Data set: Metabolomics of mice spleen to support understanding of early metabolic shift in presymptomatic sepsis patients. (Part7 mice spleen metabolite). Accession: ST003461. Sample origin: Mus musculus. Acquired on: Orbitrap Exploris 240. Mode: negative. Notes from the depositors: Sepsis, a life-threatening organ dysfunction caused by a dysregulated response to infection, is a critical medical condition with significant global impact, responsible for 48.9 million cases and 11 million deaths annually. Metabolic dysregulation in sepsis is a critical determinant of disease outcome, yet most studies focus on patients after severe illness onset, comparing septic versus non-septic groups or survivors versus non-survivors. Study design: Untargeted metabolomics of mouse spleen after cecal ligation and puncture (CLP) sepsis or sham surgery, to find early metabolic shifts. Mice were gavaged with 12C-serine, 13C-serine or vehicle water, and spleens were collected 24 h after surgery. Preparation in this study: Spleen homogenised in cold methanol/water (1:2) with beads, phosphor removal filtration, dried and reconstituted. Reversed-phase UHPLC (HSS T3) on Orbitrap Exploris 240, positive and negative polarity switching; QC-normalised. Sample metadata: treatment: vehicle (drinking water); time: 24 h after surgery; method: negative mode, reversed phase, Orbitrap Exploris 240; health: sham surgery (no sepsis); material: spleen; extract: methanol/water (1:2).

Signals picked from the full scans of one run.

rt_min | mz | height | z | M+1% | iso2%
2.21 | 524.134 | 5.9e4 | - | - | -
2.24 | 257.819 | 7.7e4 | - | - | -
2.25 | 171.947 | 4.1e5 | - | - | -
2.25 | 129.936 | 2.9e5 | - | - | -
2.25 | 201.957 | 2.1e5 | - | - | -
2.25 | 243.968 | 2.0e5 | - | - | -
2.25 | 144.923 | 1.8e5 | - | - | -
2.25 | 173.926 | 1.4e5 | - | - | -
2.25 | 157.968 | 1.1e5 | - | - | -
2.25 | 255.822 | 8.4e4 | - | - | -
2.25 | 101.934 | 7.9e4 | - | - | -
2.25 | 99.926 | 6.9e4 | - | - | -
2.25 | 115.921 | 6.4e4 | - | - | -
2.29 | 205.840 | 3.7e5 | - | - | -
2.29 | 161.850 | 1.6e5 | - | - | -
2.29 | 219.863 | 1.4e5 | - | - | -
2.29 | 187.874 | 1.4e5 | - | - | -
2.29 | 163.847 | 1.4e5 | - | - | -
2.29 | 209.834 | 1.2e5 | - | - | -
2.29 | 85.947 | 9.1e4 | - | - | -
2.29 | 293.885 | 7.9e4 | - | - | -
2.29 | 119.908 | 7.7e4 | - | - | -
2.29 | 213.873 | 7.0e4 | - | - | -
2.29 | 303.914 | 6.3e4 | - | - | -
2.29 | 275.919 | 6.0e4 | - | - | -
2.29 | 265.890 | 5.7e4 | - | - | -
2.30 | 153.912 | 1.2e5 | - | - | -
2.30 | 238.875 | 1.0e5 | - | - | -
2.30 | 189.870 | 9.4e4 | - | - | -
2.31 | 191.020 | 8.8e4 | - | - | -
2.32 | 304.869 | 2.2e5 | 1 | 14 | -
2.32 | 348.859 | 2.2e5 | - | - | -
2.32 | 143.952 | 6.6e4 | - | - | -
2.33 | 451.905 | 4.2e5 | 1 | 23 | -
2.33 | 293.975 | 3.8e5 | 1 | 6 | 5
2.33 | 282.937 | 3.1e5 | - | - | -
2.33 | 283.946 | 3.0e5 | - | - | -
2.33 | 385.983 | 2.8e5 | - | - | -
2.33 | 510.005 | 2.7e5 | - | - | -
2.33 | 273.917 | 2.6e5 | - | - | -
